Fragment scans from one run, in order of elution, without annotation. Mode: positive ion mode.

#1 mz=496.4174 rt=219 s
59.0645; 102
60.0651; 52
89.0594; 156
133.0862; 126
177.1118; 133
184.0728; 325
239.1520; 103
283.1738; 1000
400.9786; 44
414.2677; 45
443.3908; 105
450.3800; 47
461.4014; 143
479.3843; 109
479.4012; 258

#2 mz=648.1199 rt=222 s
73.0501; 51
75.0274; 68
135.0618; 312
184.0721; 57
185.0830; 30
186.0821; 57
400.9814; 102
402.9681; 34
463.0023; 240
475.0018; 958
493.0160; 83
525.0087; 69
537.0178; 1000
541.8575; 45
553.0490; 666
613.0886; 496
613.1392; 39
629.9928; 40
631.0905; 76
648.1250; 503

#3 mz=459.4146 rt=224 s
59.0639; 1000
195.0347; 76
234.8966; 207
325.2253; 49
325.2369; 188
371.1803; 157
396.9879; 162
403.2324; 54

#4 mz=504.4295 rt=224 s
59.0627; 141
116.9692; 45
119.0817; 34
165.0907; 60
187.1581; 43
195.0351; 325
337.2209; 115
428.3657; 1000
444.2799; 66
446.3755; 465
504.4239; 583

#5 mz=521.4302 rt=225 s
59.0636; 367
116.9677; 61
123.0768; 31
195.0338; 523
327.2137; 523
327.2271; 256
341.2339; 79
381.2921; 387
397.0611; 169
400.9769; 57
427.3587; 117
461.2659; 1000
479.3056; 186
503.3985; 191
521.4379; 545

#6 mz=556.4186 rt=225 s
133.0625; 140
177.0920; 931
177.1143; 143
207.0296; 155
223.0695; 121
267.9942; 132
327.2020; 146
356.0580; 102
357.0628; 643
371.0969; 259
371.2248; 492
372.1176; 208
373.0929; 260
391.9691; 107
397.2622; 107
398.2642; 107
521.3805; 369
539.1453; 125
539.1781; 125
539.2863; 1000
539.3813; 312
539.4042; 125

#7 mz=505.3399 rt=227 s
59.0621; 378
116.9700; 27
133.0611; 49
133.0847; 29
195.0378; 123
338.2378; 93
398.9349; 151
447.3738; 71
449.1226; 36
496.8700; 150
505.3433; 1000

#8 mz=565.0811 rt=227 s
104.1062; 41
116.9690; 56
195.0359; 244
311.0012; 75
329.0064; 211
371.0536; 1000

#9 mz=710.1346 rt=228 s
135.0618; 317
197.0757; 113
525.0046; 100
537.0167; 1000
555.0206; 169
598.9995; 32
599.0349; 430
603.0498; 43
615.0547; 165
615.0775; 169
675.0911; 79
710.1365; 297

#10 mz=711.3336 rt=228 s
59.0623; 70
59.0715; 16
135.0606; 163
136.0651; 44
197.0761; 90
198.0790; 30
537.0198; 223
538.0190; 524
556.0284; 54
600.0342; 182
615.0485; 30
616.0651; 257
643.2012; 23
651.1528; 23
651.3663; 43
676.0919; 76
676.1282; 40
694.1094; 52
711.3305; 1000

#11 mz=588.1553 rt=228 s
73.0493; 51
135.0626; 331
197.0812; 57
326.9664; 672
328.9542; 46
341.0146; 65
344.9798; 112
387.0022; 30
388.9831; 183
398.9996; 32
403.0319; 162
405.0053; 53
415.0371; 734
465.0513; 142
477.0527; 1000
481.0800; 144
493.0858; 349
553.1227; 321
571.1266; 189
571.1655; 49
588.1574; 256

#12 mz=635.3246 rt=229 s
163.1118; 31
195.0421; 9
219.1748; 50
223.0513; 26
271.2099; 28
279.1253; 8
305.0396; 16
335.1656; 9
361.0976; 41
411.0926; 10
417.1612; 13
467.1364; 108
523.2015; 187
555.2845; 18
579.2626; 248
594.1504; 14
618.1699; 40
633.2775; 9
635.3278; 1000

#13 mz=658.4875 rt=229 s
133.0660; 27
133.0834; 9
177.0909; 288
319.1902; 9
459.2613; 54
598.4229; 60
641.1942; 18
641.4282; 14
658.4891; 1000

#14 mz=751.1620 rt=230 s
59.0638; 303
584.9378; 40
602.9846; 40
628.9449; 82
628.9803; 171
691.0766; 43
751.1672; 1000

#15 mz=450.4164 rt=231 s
59.0626; 56
89.0603; 78
133.0865; 147
151.0946; 93
151.1033; 61
185.1316; 32
341.0513; 182
346.0547; 44
347.3136; 1000
377.1011; 69
397.3367; 71
415.3513; 162
433.1533; 219
433.3847; 445
450.4129; 147

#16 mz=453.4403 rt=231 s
59.0627; 767
170.0123; 63
195.0407; 112
210.1809; 46
217.0173; 440
224.0845; 72
239.1547; 157
240.1464; 256
259.0631; 567
259.0768; 331
333.1411; 88
393.2273; 603
418.3915; 567
435.4156; 134
436.3731; 301
436.3977; 435
453.4362; 1000

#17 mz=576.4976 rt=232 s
191.1394; 32
279.2326; 289
471.3910; 31
516.3056; 73
523.4482; 48
541.4617; 149
558.4561; 34
559.4692; 1000
576.4945; 535

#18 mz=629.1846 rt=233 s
59.0632; 312
207.0355; 115
223.0591; 255
268.0027; 130
281.0526; 194
282.0472; 129
341.0175; 203
342.0081; 102
342.0248; 127
355.0719; 632
356.0601; 114
356.0769; 449
371.0998; 283
372.1032; 363
384.9731; 65
420.8916; 68
429.0908; 239
445.1128; 87
446.1156; 192
568.2939; 138
584.9588; 60
629.1924; 1000

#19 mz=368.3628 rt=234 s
57.0734; 52
59.0631; 717
101.0683; 26
125.1019; 22
146.1025; 24
149.0216; 227
153.1629; 24
247.9632; 41
265.9664; 43
278.0107; 96
307.9788; 208
310.3124; 130
323.9798; 24
333.2059; 156
333.2717; 24
350.2462; 37
351.2334; 65
351.2413; 43
351.2509; 25
351.2928; 117
351.3284; 120
368.3645; 1000

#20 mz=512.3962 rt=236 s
133.0627; 157
133.0879; 121
177.0898; 388
189.1608; 120
317.3235; 218
326.2010; 126
327.1971; 237
363.3318; 266
371.3179; 135
379.3578; 612
407.3620; 247
421.3676; 881
435.3478; 109
449.3557; 407
467.3748; 396
467.3993; 170
477.3524; 439
477.3892; 115
477.4154; 153
495.3198; 156
495.3678; 1000
495.3976; 311

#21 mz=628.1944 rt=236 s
207.0320; 54
223.0638; 292
241.0741; 35
266.9993; 181
281.0516; 210
285.0099; 54
297.0830; 100
299.0611; 42
341.0182; 195
355.0706; 1000
359.0284; 37
371.1021; 998
429.0888; 183
445.1202; 312
593.1574; 79
611.1675; 53
628.1953; 444

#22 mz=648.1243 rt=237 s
73.0487; 63
135.0625; 369
197.0772; 52
281.0476; 39
355.0599; 61
400.9886; 39
458.9852; 79
462.9972; 168
475.0038; 1000
481.8725; 33
493.0176; 93
537.0179; 876
553.0284; 114
553.0479; 424
613.0797; 297
631.0945; 128
648.1213; 413

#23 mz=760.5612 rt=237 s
133.0859; 7
177.0919; 154
184.0752; 35
219.1717; 6
220.1790; 10
221.0829; 7
429.0749; 16
504.0974; 6
547.3024; 20
547.3236; 14
577.3983; 6
619.4108; 7
620.4104; 19
640.4255; 7
656.1448; 33
698.3751; 9
700.3877; 33
742.4705; 7
742.5368; 134
742.5837; 11
743.4129; 15
760.5549; 1000

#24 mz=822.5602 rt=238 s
184.0733; 252
804.5518; 1000
822.5589; 832

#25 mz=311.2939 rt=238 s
57.0731; 520
69.0727; 273
71.0894; 111
71.0989; 111
83.0836; 418
85.1026; 121
95.0869; 384
123.1199; 291
129.0840; 75
146.8718; 596
148.8901; 320
194.1538; 91
195.1729; 183
206.9760; 94
221.1147; 195
232.9788; 701
239.2337; 1000
239.2452; 152
277.1790; 164
293.0048; 393
294.1893; 675
294.2090; 900

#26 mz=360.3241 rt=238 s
71.0923; 21
77.0409; 14
87.0482; 12
105.0355; 49
105.0712; 169
122.0986; 94
136.9283; 11
163.0752; 316
196.9454; 18
214.9516; 25
317.9785; 17
342.0184; 43
343.0872; 23
343.1512; 17
343.1674; 32
343.2767; 35
360.3266; 1000

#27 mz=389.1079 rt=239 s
116.9675; 281
134.9775; 59
195.0357; 1000
329.0047; 36
371.0543; 204

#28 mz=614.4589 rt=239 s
133.0676; 26
177.0902; 344
267.0033; 44
281.0518; 25
341.0166; 54
355.0733; 54
356.0776; 42
357.0685; 50
358.0687; 52
373.1041; 35
374.0874; 25
400.9893; 34
415.0390; 31
415.2300; 62
429.0884; 20
432.0873; 22
475.0001; 32
489.0507; 45
579.0946; 79
596.1522; 26
597.1556; 23
614.4630; 1000

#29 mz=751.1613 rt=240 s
59.0630; 579
59.0860; 33
184.0713; 78
221.0958; 43
433.0633; 180
522.9763; 132
637.0912; 73
638.0980; 109
671.1004; 75
734.1633; 117
751.1639; 1000

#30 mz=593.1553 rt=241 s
73.0483; 68
195.0361; 98
221.0872; 84
266.9978; 207
279.2382; 40
281.0475; 154
285.0102; 51
285.0234; 31
299.0665; 31
355.0693; 1000
371.1077; 70
390.9840; 48
415.0224; 74
424.9063; 50
472.9411; 39
472.9832; 105
537.1306; 154
577.1104; 87
577.1460; 44
593.1602; 265

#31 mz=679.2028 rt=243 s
69.0465; 320
434.7903; 37
452.9148; 38
510.9278; 30
514.9722; 10
515.1003; 10
599.1097; 22
618.1702; 33
618.9230; 99
619.1583; 44
619.1891; 33
619.3917; 219
619.4270; 33
661.4626; 34
662.2124; 57
679.2076; 1000

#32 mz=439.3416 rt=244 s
57.0716; 111
214.9560; 468
232.9613; 193
239.1441; 336
240.1510; 489
256.9660; 135
258.9670; 271
263.2755; 137
272.9818; 139
274.9710; 105
274.9843; 105
296.9501; 254
316.8893; 112
318.9606; 150
319.0109; 125
333.3118; 269
335.3306; 193
351.3256; 197
361.3087; 240
361.3250; 120
421.3380; 173
439.3369; 1000

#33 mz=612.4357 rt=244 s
171.1163; 62
233.2298; 36
266.9980; 84
279.2341; 180
281.2475; 80
297.2452; 92
299.2540; 62
332.1560; 90
355.0758; 108
356.0640; 135
357.0780; 116
372.1026; 199
400.9798; 36
402.1275; 119
446.1192; 63
487.0593; 120
549.4917; 42
553.3658; 405
577.2114; 71
577.4649; 90
595.4907; 350
612.4388; 1000

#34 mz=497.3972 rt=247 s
59.0625; 256
89.0593; 35
184.0725; 96
256.9601; 109
272.9017; 41
283.1710; 81
284.1829; 117
323.1097; 33
323.1259; 44
332.9237; 158
376.9846; 48
377.0545; 36
413.2663; 97
414.2664; 101
415.2737; 1000
437.2978; 77
453.2570; 177
479.3260; 41
480.3809; 81
497.3903; 547

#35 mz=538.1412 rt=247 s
207.0331; 318
209.0085; 74
223.0629; 850
225.0414; 189
265.0177; 36
281.0518; 1000
297.0840; 176
299.0626; 440
341.0230; 46
415.0356; 100
431.0741; 72
503.0950; 40
503.1164; 37
521.1207; 343
538.1428; 300

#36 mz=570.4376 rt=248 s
133.0639; 54
177.0903; 618
371.2098; 131
489.4655; 42
517.4542; 50
535.4700; 20
570.4361; 1000

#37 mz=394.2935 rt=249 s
59.0623; 114
71.0876; 93
121.0255; 32
123.0388; 41
128.9553; 33
133.0839; 59
149.0228; 921
150.0262; 1000
151.0289; 977
152.0308; 463
167.0333; 43
168.0373; 179
169.0400; 169
170.0361; 48
195.1210; 151
229.9295; 67
232.9805; 78
281.1632; 86
282.1659; 185
311.0156; 65
377.3310; 79
394.2910; 819

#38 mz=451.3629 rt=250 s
59.0630; 1000
60.0636; 222
390.9665; 75

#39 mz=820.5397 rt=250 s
59.0638; 17
184.0742; 125
334.2395; 14
355.0706; 9
391.2861; 15
429.2363; 183
429.3667; 16
430.2419; 230
430.3896; 151
637.4464; 13
637.4767; 122
758.3556; 28
760.4236; 35
761.4704; 110
785.5245; 21
802.5403; 292
820.5391; 1000

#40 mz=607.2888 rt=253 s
184.0735; 77
217.0182; 496
301.1418; 31
413.2653; 1000
502.9925; 34
546.9785; 40
607.2927; 368

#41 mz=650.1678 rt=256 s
135.0625; 708
197.0778; 252
215.0864; 61
326.9673; 429
344.9774; 61
388.9824; 309
403.0354; 122
464.9969; 89
465.0510; 134
477.0019; 205
477.0507; 875
539.0209; 355
539.0668; 855
555.0524; 226
555.0987; 377
577.2492; 67
615.0869; 335
615.1450; 61
633.0894; 101
633.1439; 148
633.3101; 493
650.1695; 1000

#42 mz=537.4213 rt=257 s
59.0630; 447
116.9680; 79
135.0624; 85
161.0968; 96
195.0364; 1000
238.9990; 238
281.0511; 115
282.0487; 80
337.2067; 77
358.0526; 58
391.2481; 89
417.1576; 69
417.2862; 237
433.0233; 119
433.2844; 308
435.1691; 70
435.3094; 70
451.3203; 95
477.2682; 92
477.3247; 183
504.1072; 110
520.1412; 147

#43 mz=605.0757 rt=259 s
217.0178; 1000
411.0461; 944
605.0672; 153

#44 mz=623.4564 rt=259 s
59.0630; 106
116.9678; 18
195.0357; 61
253.0886; 66
329.0075; 31
371.0560; 365
429.1153; 39
429.2234; 44
429.2550; 16
450.9796; 20
519.2042; 26
550.2420; 18
563.2542; 69
563.3930; 18
565.0846; 42
579.2313; 52
587.5131; 16
588.2058; 23
590.1326; 25
606.2772; 66
606.3114; 17
623.4559; 1000

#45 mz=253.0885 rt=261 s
59.0633; 349
116.9683; 636
134.9784; 60
152.9899; 35
195.0370; 1000
253.0903; 99

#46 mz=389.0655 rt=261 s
116.9676; 312
134.9774; 46
195.0367; 1000
371.0559; 193
389.0658; 96

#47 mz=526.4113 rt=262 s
89.0596; 56
133.0650; 86
133.0861; 43
177.0904; 540
223.0582; 27
281.0547; 18
283.1790; 25
327.1881; 205
327.2071; 112
401.9757; 29
402.9751; 26
405.9569; 22
473.4278; 29
491.0511; 37
491.4809; 34
509.3952; 53
509.4143; 20
526.4156; 1000

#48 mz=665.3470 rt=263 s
119.0864; 240
131.0882; 63
133.0650; 172
184.0760; 36
235.1457; 132
237.1629; 345
243.1025; 42
251.1428; 71
279.1179; 60
411.0493; 60
411.1863; 51
429.1898; 185
441.1912; 66
491.0617; 49
500.9807; 40
531.2762; 69
545.2532; 87
603.4306; 234
605.0745; 121
630.2043; 34
663.1899; 46
665.3463; 1000

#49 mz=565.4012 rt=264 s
116.9734; 54
133.1028; 33
195.0353; 270
211.1518; 30
268.9553; 40
283.2072; 32
310.9916; 36
329.0094; 149
361.2521; 62
371.0541; 1000
427.2876; 39
427.3059; 49
565.4028; 602

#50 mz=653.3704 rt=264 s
59.0622; 84
135.0597; 36
136.0637; 22
185.0714; 40
189.0359; 18
197.0763; 25
329.9742; 73
391.1010; 44
401.2033; 27
413.2601; 45
430.0913; 37
447.1667; 44
480.0494; 49
542.0712; 31
580.3761; 21
593.2614; 90
597.2245; 43
602.1841; 22
616.1679; 198
616.1857; 46
618.2100; 55
653.3739; 1000

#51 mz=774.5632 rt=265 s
184.0731; 249
756.5519; 1000
774.5600; 676

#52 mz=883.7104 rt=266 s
117.0903; 32
175.1329; 75
233.1754; 46
291.2168; 54
349.2552; 53
599.4355; 1000
866.6885; 300
883.7136; 789

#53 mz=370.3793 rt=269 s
57.0727; 72
59.0629; 1000
191.1782; 66
312.3373; 84
335.2584; 58
335.3204; 116
353.3403; 283
370.3744; 549

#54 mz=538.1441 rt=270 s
191.0029; 34
207.0320; 395
209.0126; 45
223.0633; 1000
225.0425; 196
281.0507; 823
297.0815; 97
299.0622; 310
326.9643; 33
415.0375; 57
503.1128; 96
521.1176; 339
538.1429; 260

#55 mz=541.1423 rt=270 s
207.0296; 204
208.0309; 279
209.0288; 131
223.0621; 766
224.0645; 742
225.0439; 312
225.0611; 472
226.0616; 333
227.0433; 256
281.0504; 461
282.0527; 568
283.0480; 634
284.0484; 623
298.0833; 176
299.0695; 117
300.0590; 165
300.0855; 170
301.0590; 324
302.0605; 391
506.1032; 377
524.1210; 1000
541.1411; 802

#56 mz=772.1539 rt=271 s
135.0623; 179
197.0773; 510
259.1011; 127
416.1870; 78
526.9952; 74
587.0110; 202
587.0558; 62
598.9842; 361
599.0171; 267
599.0497; 94
622.3788; 64
649.0330; 54
660.9948; 118
661.0519; 1000
665.0823; 99
677.0717; 523
677.1121; 67
737.0447; 87
737.0706; 73
737.1039; 70
755.1263; 176
772.1519; 956

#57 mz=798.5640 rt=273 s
184.0728; 200
780.5510; 1000
798.5590; 529

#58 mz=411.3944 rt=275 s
74.0624; 79
109.1020; 80
135.1204; 43
150.0273; 45
175.0131; 63
217.0177; 1000
231.0769; 38
303.3086; 68
321.3124; 63
338.3429; 698
355.2035; 61

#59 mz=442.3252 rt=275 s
104.9968; 310
327.3048; 84
360.3247; 1000
360.3658; 88
407.1564; 31
407.2504; 31
425.3604; 64

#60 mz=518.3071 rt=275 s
180.9772; 161
360.3277; 825
458.3089; 121
485.1158; 85
501.3165; 46
518.3143; 1000

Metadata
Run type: pooled QC
Method: positive ion mode
Data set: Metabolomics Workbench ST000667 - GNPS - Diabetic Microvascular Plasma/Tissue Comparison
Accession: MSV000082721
